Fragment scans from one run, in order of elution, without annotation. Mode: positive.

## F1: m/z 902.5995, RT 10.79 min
intense, above 30% of base peak: 902.594
moderate, 5-30%: 135.086	167.032	351.143	461.183	463.251	481.259	842.564	900.410	900.576
faint, below 5%: 165.124	281.165	293.171	330.181	386.167	406.178	431.258	518.306	519.284	638.381	757.538	824.633	845.562	855.606	900.649

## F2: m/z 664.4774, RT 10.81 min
intense, above 30% of base peak: 552.355	662.497	664.476
moderate, 5-30%: 278.144	283.265	311.230	311.293	318.202	324.140	396.250	438.249	440.228	492.327	508.370	548.398	550.366	553.353	554.356	604.463	662.557
faint, below 5%: 147.121	260.106	290.210	327.132	346.269	441.233	591.367	653.481

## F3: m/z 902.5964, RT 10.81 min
intense, above 30% of base peak: 902.594
moderate, 5-30%: 305.135	309.137	310.127	337.087	371.251	389.173	398.192	462.240	487.264	513.266	537.329	561.310	564.231	565.235	676.361	836.490	840.539	900.572
faint, below 5%: 282.244	349.231	408.185

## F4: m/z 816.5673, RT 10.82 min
intense, above 30% of base peak: 283.119	816.560
moderate, 5-30%: 184.073	237.110	265.103	272.160	284.122	295.258	299.070	321.213	325.114	343.125	346.311	362.162	363.168	394.254	395.233	436.230	451.319	453.240	458.262	461.232	600.333	700.480	756.549	813.562	814.551	814.647

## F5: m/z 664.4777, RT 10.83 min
intense, above 30% of base peak: 552.347	662.498	664.484
moderate, 5-30%: 124.051	216.137	232.130	234.148	260.129	267.228	278.143	280.151	288.117	311.296	324.153	344.245	380.206	381.209	394.234	439.199	440.228	447.333	492.333	496.288	508.371	550.369	551.375	553.363	556.277

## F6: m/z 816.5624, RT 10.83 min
intense, above 30% of base peak: 283.118	816.559
moderate, 5-30%: 123.045	207.083	237.112	265.102	284.205	325.128	362.165	756.556	814.541
faint, below 5%: 165.165	193.190	244.160	270.143	291.087	307.116	319.171	343.137	405.235	413.243	547.309	613.547	706.435	755.479	757.521	813.611	814.614

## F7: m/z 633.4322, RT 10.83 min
intense, above 30% of base peak: 633.433
moderate, 5-30%: 175.130	190.129	195.066	225.115	241.065	252.135	410.188	521.307	522.326
faint, below 5%: 123.117	155.033	207.131	209.081	223.141	251.124	253.104	254.103	261.184	306.222	362.270	382.267	443.226	513.357	561.373	573.492	630.396	631.446

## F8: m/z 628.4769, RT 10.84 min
intense, above 30% of base peak: 239.055
moderate, 5-30%: 149.059	150.060	169.128	193.056	195.067	221.044	222.049	240.052	240.175	257.065	295.129	295.242	296.120	343.196	369.190	388.287	399.278	483.379	611.503
faint, below 5%: 171.118	214.172	239.143	253.147	297.127	333.173	355.073	371.108

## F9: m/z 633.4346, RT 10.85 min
intense, above 30% of base peak: 521.307	633.432
moderate, 5-30%: 167.070	223.054	409.180	522.308
faint, below 5%: 90.981	114.112	123.043	168.075	172.090	195.070	221.119	224.100	241.078	252.126	256.130	259.078	269.144	297.131	309.273	405.243	465.243	466.250	475.343	523.314	577.369	631.540

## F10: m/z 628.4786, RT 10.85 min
intense, above 30% of base peak: 149.060	221.044	239.057
moderate, 5-30%: 167.068	177.059	178.061	193.053	195.063	222.062	223.129	225.039	240.056	241.079	251.133	252.126	295.120	296.118	297.129	299.065	311.150	351.311	521.309
faint, below 5%: 193.078	227.042	257.066	265.254	287.154	565.337

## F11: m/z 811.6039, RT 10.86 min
intense, above 30% of base peak: 184.074	362.161	380.170
moderate, 5-30%: 146.980	199.125	272.160	274.141	281.105	283.122	288.160	316.148	360.150	366.231	378.155	381.172	436.223	437.238	492.290	602.509	623.439	626.551	748.504	749.516	756.548	808.530	808.591	809.500	809.595

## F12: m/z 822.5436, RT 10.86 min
intense, above 30% of base peak: 283.121	756.548	820.555	822.542
moderate, 5-30%: 184.072	233.114	265.105	284.130	314.124	323.112	332.182	395.238	407.222	435.286	455.270	480.326	498.349	536.359	551.258	573.479	574.482	611.466	653.330	697.479	758.555	818.556	819.530	819.600

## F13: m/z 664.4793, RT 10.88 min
intense, above 30% of base peak: 552.356	662.496	664.484
moderate, 5-30%: 97.066	173.088	262.146	278.138	288.090	309.284	311.294	316.182	380.210	390.260	394.217	438.241	440.228	466.331	492.338	550.368	551.376	553.361	554.348	661.479
faint, below 5%: 216.103	218.116	288.123	308.207	606.481

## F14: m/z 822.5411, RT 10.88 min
intense, above 30% of base peak: 283.119	756.556	820.547	822.542
moderate, 5-30%: 159.071	184.073	235.152	237.112	247.098	265.106	284.126	294.136	327.136	341.117	420.180	480.328	506.299	524.357	610.475	639.444	697.493	757.561	759.525	760.538	761.518	762.526	818.573	819.554

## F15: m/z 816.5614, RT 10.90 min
intense, above 30% of base peak: 816.558
moderate, 5-30%: 283.117	293.171	323.109	362.157	395.240	756.550	814.543
faint, below 5%: 184.073	265.109	281.102	294.175	320.160	324.115	338.161	343.134	363.166	379.173	380.174	381.165	382.172	436.234	455.267	754.512	757.550	761.519	813.568	814.605

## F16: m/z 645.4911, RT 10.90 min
intense, above 30% of base peak: 177.088	193.119	264.267	337.232
moderate, 5-30%: 178.092	252.266	262.256	265.174	282.281	309.203	338.240	378.223	381.254	397.293	406.221	469.352
faint, below 5%: 140.069	179.103	194.119	211.206	235.061	237.147	249.148	265.266	265.290	323.171	409.284	463.299

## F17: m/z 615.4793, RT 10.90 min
intense, above 30% of base peak: 177.088	193.120
moderate, 5-30%: 178.094	194.122	209.148	265.173	309.202	337.235	338.245	469.345	470.351	497.381
faint, below 5%: 123.050	151.074	151.090	179.109	181.080	207.135	221.050	221.113	223.062	225.073	237.145	239.058	310.204	325.248	337.178	498.391

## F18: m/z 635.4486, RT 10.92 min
intense, above 30% of base peak: 635.449
moderate, 5-30%: 521.308	523.324	633.434
faint, below 5%: 123.048	169.055	195.062	196.069	241.074	242.068	283.254	311.293	355.128	409.187	410.200	411.205	412.193	413.198	449.253	467.265	478.323	521.378	522.312	524.329	525.331	577.383	578.379	579.381

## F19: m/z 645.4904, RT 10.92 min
intense, above 30% of base peak: 177.088	193.120	337.235
moderate, 5-30%: 178.090	264.270	265.177	265.271	309.204	310.209	338.235	378.226	397.287	425.324	469.342	470.351
faint, below 5%: 194.125	221.112	237.140	249.145	252.268	262.252	266.180	286.143	325.228	353.261	381.260	536.355	628.601

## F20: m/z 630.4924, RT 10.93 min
intense, above 30% of base peak: 169.050	221.044	241.071
moderate, 5-30%: 141.055	151.075	167.073	169.084	177.054	179.034	179.069	195.064	197.081	213.074	223.059	239.055	242.074	297.133	298.137	315.141	521.306
faint, below 5%: 198.089	211.059	222.048	224.061	257.069	259.083	313.129	577.361

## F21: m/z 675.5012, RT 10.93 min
intense, above 30% of base peak: 177.090	265.179
moderate, 5-30%: 164.118	193.119	237.140	249.147	266.176	309.167	309.202	335.193	337.237	338.230	353.206	355.240	391.257	391.302	397.292	409.268	420.313	425.314	465.333	469.353	521.392	595.469	672.495	672.540	673.445	673.480

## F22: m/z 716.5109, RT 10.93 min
intense, above 30% of base peak: 184.073	335.223	716.505
moderate, 5-30%: 211.088	247.092	278.138	321.206	323.134	341.161	391.281	396.269	424.273	463.312	519.376	555.406	561.402	603.446	713.545	714.551
faint, below 5%: 117.093	324.229	369.363	393.294	453.267	527.406	539.154	604.401	713.439

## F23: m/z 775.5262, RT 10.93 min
intense, above 30% of base peak: 775.532
moderate, 5-30%: 113.060	135.116	144.999	146.980	147.104	166.112	184.070	261.258	295.251	299.073	334.198	355.070	356.065	361.272	371.121	385.276	425.249	504.283	504.325	505.290	538.366	662.398	715.516	729.489	731.493	772.521	773.520

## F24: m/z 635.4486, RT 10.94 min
intense, above 30% of base peak: 635.447
moderate, 5-30%: 521.304	523.323	633.431
faint, below 5%: 152.079	195.063	196.066	207.104	209.079	223.060	242.080	243.074	297.129	298.129	309.279	311.291	335.102	409.189	411.199	450.238	467.256	522.312	524.327	525.328	565.395	579.381	580.395	633.598

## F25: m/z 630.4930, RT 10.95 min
intense, above 30% of base peak: 197.080	221.044	223.060	241.071
moderate, 5-30%: 151.075	169.050	179.034	195.065	239.056	242.075	295.117	297.131	521.312
faint, below 5%: 141.053	149.058	169.084	170.089	179.073	193.050	196.068	213.082	222.054	240.061	267.124	296.120	298.139	316.146	425.251

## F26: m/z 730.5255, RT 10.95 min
intense, above 30% of base peak: 184.074	730.519
moderate, 5-30%: 728.498
faint, below 5%: 185.075	237.074	279.086

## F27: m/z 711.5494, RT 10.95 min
intense, above 30% of base peak: 278.138	322.132
moderate, 5-30%: 189.023	210.076	232.136	235.131	238.073	248.124	250.111	250.144	276.129	277.241	279.084	279.143	304.119	334.201	350.191	368.208	371.277	378.187	386.220	391.258	392.265	424.272	452.327	480.344	498.343	521.398

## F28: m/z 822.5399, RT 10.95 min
intense, above 30% of base peak: 283.117	756.544	819.522	819.594	820.555	822.546
moderate, 5-30%: 179.102	184.076	221.120	264.096	265.104	281.120	284.118	339.116	353.168	382.164	420.241	510.328	539.249	697.491	757.576	758.557	759.560	759.671	761.527	762.525	818.567	820.675

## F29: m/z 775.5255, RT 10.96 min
intense, above 30% of base peak: 775.527
moderate, 5-30%: 121.105	151.174	177.134	184.077	275.139	304.027	313.107	355.075	356.097	359.030	361.279	371.099	385.270	390.220	445.119	489.336	504.289	663.385	715.518	716.503	729.467	731.497	772.457	772.510	772.561	773.028	773.498

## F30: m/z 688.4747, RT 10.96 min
intense, above 30% of base peak: 576.351	688.476
moderate, 5-30%: 145.063	157.100	163.148	187.111	205.081	266.107	280.691	281.119	312.149	317.163	327.189	333.189	349.204	349.271	355.219	373.206	409.267	438.789	464.225	545.461	554.385	577.355	685.444	686.477	686.546	686.641

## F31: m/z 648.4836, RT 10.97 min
intense, above 30% of base peak: 177.089	190.123	262.253	264.269	286.144	304.155	378.230	406.223
moderate, 5-30%: 178.088	193.120	217.120	226.124	258.147	265.181	265.271	282.280	287.143	309.201	322.166	332.222	337.238	350.163	360.221	379.232	434.292	469.349	490.349	648.487

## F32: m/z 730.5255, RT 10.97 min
intense, above 30% of base peak: 184.074	730.522
moderate, 5-30%: 237.073	255.087	728.506
faint, below 5%: 235.093	336.144	561.344

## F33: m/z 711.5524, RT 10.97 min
intense, above 30% of base peak: 278.141	322.129	368.206	424.269	554.406
moderate, 5-30%: 100.110	183.068	220.065	250.149	251.151	266.142	277.124	279.135	294.129	304.113	323.146	324.151	334.194	378.192	379.309	391.309	408.301	414.292	498.336	508.403	643.527	691.622	711.543

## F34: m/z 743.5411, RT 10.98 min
intense, above 30% of base peak: 184.075	743.535
moderate, 5-30%: 130.091	164.007	164.068	166.056	185.074	211.068	221.230	223.097	249.094	270.117	279.267	286.976	322.223	381.226	383.223	396.261	433.296	463.223	484.299	488.565	513.377	601.516	697.472	703.523	716.518	741.514

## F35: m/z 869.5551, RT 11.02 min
intense, above 30% of base peak: 173.137	869.559
moderate, 5-30%: 123.116	145.114	157.122	172.000	174.137	219.086	284.178	297.124	314.061	328.230	355.063	421.262	427.323	442.331	551.512	554.225	565.367	595.312	622.421	643.427	745.532	865.596	867.606
faint, below 5%: 643.511

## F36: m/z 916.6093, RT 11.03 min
intense, above 30% of base peak: 916.610
moderate, 5-30%: 311.118	360.184	378.192	379.191	383.165	460.274	512.273	553.323	647.195	728.477	746.516	782.575	856.605	914.590	914.661
faint, below 5%: 339.328	349.248	435.233	490.319	495.303	501.309	551.335	598.490	791.544	848.490	855.745

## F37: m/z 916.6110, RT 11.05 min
intense, above 30% of base peak: 916.611
moderate, 5-30%: 309.276	311.118	339.230	358.164	360.182	360.337	378.195	379.209	383.180	395.121	405.228	415.232	420.200	538.311	555.331	599.362	664.217	722.467	723.596	780.576	782.589	848.118	856.581	860.572	913.656	913.707	914.609

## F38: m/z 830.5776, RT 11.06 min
intense, above 30% of base peak: 830.574
moderate, 5-30%: 338.122	409.258	770.547	828.559
faint, below 5%: 184.069	263.147	277.105	280.124	306.166	331.225	333.157	334.167	335.179	339.101	364.176	395.323	407.253	415.250	439.177	478.333	647.522	718.446	768.493	768.536	771.551	773.487	829.033

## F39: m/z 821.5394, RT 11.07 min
intense, above 30% of base peak: 283.118	334.163	352.175	756.553	821.538
moderate, 5-30%: 107.091	117.102	146.995	184.073	199.214	205.086	265.103	266.121	315.228	325.131	332.148	393.202	453.338	455.269	629.302	649.400	697.479	698.478	758.545	761.510	817.575	818.582	819.592

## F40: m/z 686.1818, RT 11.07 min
intense, above 30% of base peak: 223.066	299.062	355.069
moderate, 5-30%: 119.083	207.035	224.064	225.044	259.098	268.978	281.050	285.004	287.005	295.111	297.080	300.061	301.064	313.131	335.214	356.064	357.068	359.025	369.195	372.115	373.077	429.133	430.091	431.087	625.445

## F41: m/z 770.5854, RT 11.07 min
intense, above 30% of base peak: 184.073	321.134	339.145
moderate, 5-30%: 119.087	124.999	164.009	168.987	185.078	259.239	293.173	308.152	328.292	371.105	379.205	395.159	469.281	529.210	549.322	595.395	599.488	625.513	658.366	666.515	697.476	705.512	767.584	768.495	768.596

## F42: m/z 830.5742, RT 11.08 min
intense, above 30% of base peak: 830.573
moderate, 5-30%: 295.117	334.162	335.169	658.433	770.551	828.563
faint, below 5%: 131.110	221.087	251.122	318.168	318.191	332.154	352.177	355.070	408.252	409.249	453.198	491.265	579.908	717.440	718.450	768.536	771.551	772.555	773.504	775.559	826.560

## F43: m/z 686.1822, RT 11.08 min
intense, above 30% of base peak: 223.065	225.042	299.065	301.056	355.071
moderate, 5-30%: 195.001	224.068	249.109	263.082	266.097	281.049	285.010	295.128	297.082	300.067	313.126	341.017	356.066	357.068	359.029	371.101	372.096	373.116	429.085	431.080	577.376	683.432	684.589

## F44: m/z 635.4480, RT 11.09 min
intense, above 30% of base peak: 633.432	635.448
moderate, 5-30%: 101.020	113.065	123.081	181.081	202.077	235.135	245.105	247.202	263.249	282.277	283.263	295.192	309.276	311.147	311.296	349.161	353.164	374.302	395.233	409.192	424.275	521.309	522.305	523.334	575.476	633.565

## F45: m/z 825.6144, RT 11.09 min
intense, above 30% of base peak: 334.164
moderate, 5-30%: 184.075	220.128	265.109	288.167	305.156	306.175	332.148	333.152	335.169	336.179	350.161	352.174	353.176	413.194	464.301	465.299	524.321	639.432	697.483	748.572	756.545	757.590	761.515	821.554	821.728	822.552	823.534

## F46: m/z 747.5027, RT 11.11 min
intense, above 30% of base peak: 184.074	747.501
moderate, 5-30%: 131.090	165.012	175.144	200.030	216.169	224.105	251.090	252.104	314.149	321.212	323.227	362.275	445.314	551.613	608.995	667.537	689.514	698.493	703.473	705.481	743.514	744.528	744.583	745.487	745.530	745.582

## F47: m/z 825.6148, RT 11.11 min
intense, above 30% of base peak: 334.166	352.172
moderate, 5-30%: 117.091	141.093	176.077	332.147	333.187	335.167	350.159	353.183	462.276	464.306	465.312	551.489	697.484	698.500	756.548	757.543	821.547	821.619	822.532	823.578
faint, below 5%: 261.158	288.158	307.180	395.190	594.446	822.597

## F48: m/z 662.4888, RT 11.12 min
intense, above 30% of base peak: 662.493
moderate, 5-30%: 98.037	145.064	153.108	236.139	295.188	325.154	337.173	353.131	420.306	421.306	478.315	505.414	547.397	550.374	551.398	660.479
faint, below 5%: 175.143	241.210	257.158	297.186	297.216	308.177	313.198	529.336	551.323	602.418	621.344

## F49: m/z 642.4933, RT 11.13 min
intense, above 30% of base peak: 156.065	202.072	211.061	229.070	296.187
moderate, 5-30%: 110.060	138.054	149.060	165.055	181.084	183.066	184.063	193.048	195.073	212.061	230.069	243.102	253.072	254.068	268.191	314.197	333.214	341.195	398.320	399.329	400.326	426.320	444.325

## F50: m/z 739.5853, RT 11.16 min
intense, above 30% of base peak: 184.074	308.150	736.500
moderate, 5-30%: 173.015	185.076	186.079	199.116	221.074	234.147	239.093	240.091	257.102	258.111	262.151	280.158	300.109	306.130	309.155	310.158	669.527	735.504	735.581	737.511
faint, below 5%: 251.092	303.166	361.288	465.350	676.485

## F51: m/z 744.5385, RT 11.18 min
intense, above 30% of base peak: 744.536
moderate, 5-30%: 184.076	308.151	632.410	742.520
faint, below 5%: 118.124	181.084	184.109	185.075	251.093	253.108	269.098	297.157	305.212	306.143	309.156	321.205	460.275	468.135	601.520	602.523	630.398	633.415	684.500	685.529	687.482	703.451	741.508

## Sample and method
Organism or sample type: Homo sapiens
MS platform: maXis
Study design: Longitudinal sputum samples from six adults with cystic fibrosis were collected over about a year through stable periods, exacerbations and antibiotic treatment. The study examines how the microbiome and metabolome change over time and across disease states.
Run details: extract: ethyl acetate and methanol; method: Bruker maXis Impact II, C18 reversed-phase LC-MS/MS; material: sputum; clinical group: cystic fibrosis
Title: Longitudinal CF Sputum Samples
MassIVE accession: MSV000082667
